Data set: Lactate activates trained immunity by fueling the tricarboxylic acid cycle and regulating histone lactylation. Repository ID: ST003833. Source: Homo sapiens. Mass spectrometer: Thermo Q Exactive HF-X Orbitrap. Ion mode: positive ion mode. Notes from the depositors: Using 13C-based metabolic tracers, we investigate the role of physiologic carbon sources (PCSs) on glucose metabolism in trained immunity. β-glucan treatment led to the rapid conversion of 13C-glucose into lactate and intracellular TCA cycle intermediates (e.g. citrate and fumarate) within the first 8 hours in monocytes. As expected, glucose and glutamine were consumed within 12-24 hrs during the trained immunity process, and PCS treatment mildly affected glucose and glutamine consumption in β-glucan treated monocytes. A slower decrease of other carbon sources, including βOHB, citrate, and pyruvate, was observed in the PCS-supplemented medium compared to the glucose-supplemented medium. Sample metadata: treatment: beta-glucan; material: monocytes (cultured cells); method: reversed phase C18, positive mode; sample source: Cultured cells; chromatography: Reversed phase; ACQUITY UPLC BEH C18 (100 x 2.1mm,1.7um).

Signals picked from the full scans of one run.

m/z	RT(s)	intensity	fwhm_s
872.6509	629	1.2e5	10
827.6174	629	1.1e5	7
722.5113	629	1.1e5	5
756.6247	629	8.1e4	10
876.6468	629	8.1e4	9
890.6604	629	7.9e4	14
767.5034	629	6.9e4	8
1031.7855	629	6.8e4	15
671.5609	629	6.6e4	8
694.6326	629	5.4e4	10
878.5862	629	5.2e4	30
902.4858	629	4.5e4	15
699.5886	629	4.3e4	15
768.5842	629	3.5e4	12
894.6346	629	3.3e4	7
707.5929	629	3.1e4	14
783.5710	631	1.6e5	41
768.5525	631	1.6e5	21
956.5587	631	5.9e4	14
764.5565	631	4.0e4	14
748.5255	632	1.2e5	9
793.6116	632	1.2e5	10
784.4881	632	8.1e4	7
750.5624	632	6.1e4	5
932.5606	632	4.5e4	23
936.5331	632	3.4e4	7
768.3105	632	3.2e4	9
777.5817	634	1.7e5	14
659.5002	634	1.5e5	9
833.6053	634	1.5e5	9
812.5760	634	1.4e5	21
828.6464	634	1.0e5	37
810.5052	634	9.1e4	7
669.4400	634	8.8e4	7
790.5742	634	8.8e4	12
776.6143	634	8.7e4	14
888.5320	634	7.5e4	14
734.5115	634	7.3e4	12
818.6412	634	4.9e4	26
870.6924	634	4.9e4	16
824.4829	634	4.0e4	9
714.6023	634	3.7e4	9
685.4135	634	3.6e4	7
762.5257	634	2.7e4	14
784.5476	636	1.9e5	17
834.5624	636	1.4e5	11
748.5467	636	5.5e4	9
719.5572	636	4.6e4	7
902.6626	636	3.6e4	9
685.4334	636	2.6e4	7
742.5376	638	9.1e4	9
726.5060	638	8.6e4	14
921.6010	638	5.3e4	7
683.5931	638	4.3e4	16
660.4249	638	4.2e4	16
798.5977	638	3.9e4	11
852.5116	639	1.0e5	9
892.6017	639	9.3e4	21
794.6011	639	9.0e4	11
848.5201	639	7.3e4	5
899.6185	639	6.5e4	7
647.5599	639	6.3e4	11
740.5217	639	6.2e4	16
692.6172	639	5.2e4	7
822.5037	639	3.6e4	16
685.5149	639	3.0e4	7
661.6122	639	2.7e4	9
771.5336	639	2.4e4	7
903.5904	639	2.0e4	14
733.5887	641	1.4e5	14
870.6348	641	1.3e5	13
864.6468	641	9.7e4	11
676.4898	641	5.2e4	12
700.5866	641	4.9e4	11
925.5518	641	4.9e4	7
705.5413	641	4.8e4	12
798.5053	641	4.3e4	13
886.6291	641	4.2e4	9
856.6034	641	3.8e4	20
877.8028	641	2.2e4	28
762.5998	643	1.1e5	13
806.6041	643	8.7e4	16
876.6061	643	7.6e4	14
732.5520	643	4.8e4	11
756.6633	643	4.5e4	11
711.6066	643	3.9e4	9
679.4894	643	3.8e4	18
732.5901	643	3.4e4	9
940.5630	645	1.8e5	18
657.5060	645	1.1e5	7
760.4899	645	9.6e4	7
800.4840	645	8.4e4	7
703.5088	645	7.5e4	13
850.4946	645	6.3e4	11
758.5314	645	6.3e4	11
872.5370	645	4.5e4	21
863.5907	645	3.7e4	11
864.5138	645	3.5e4	11
673.5516	645	3.3e4	11
1026.5112	645	3.3e4	16
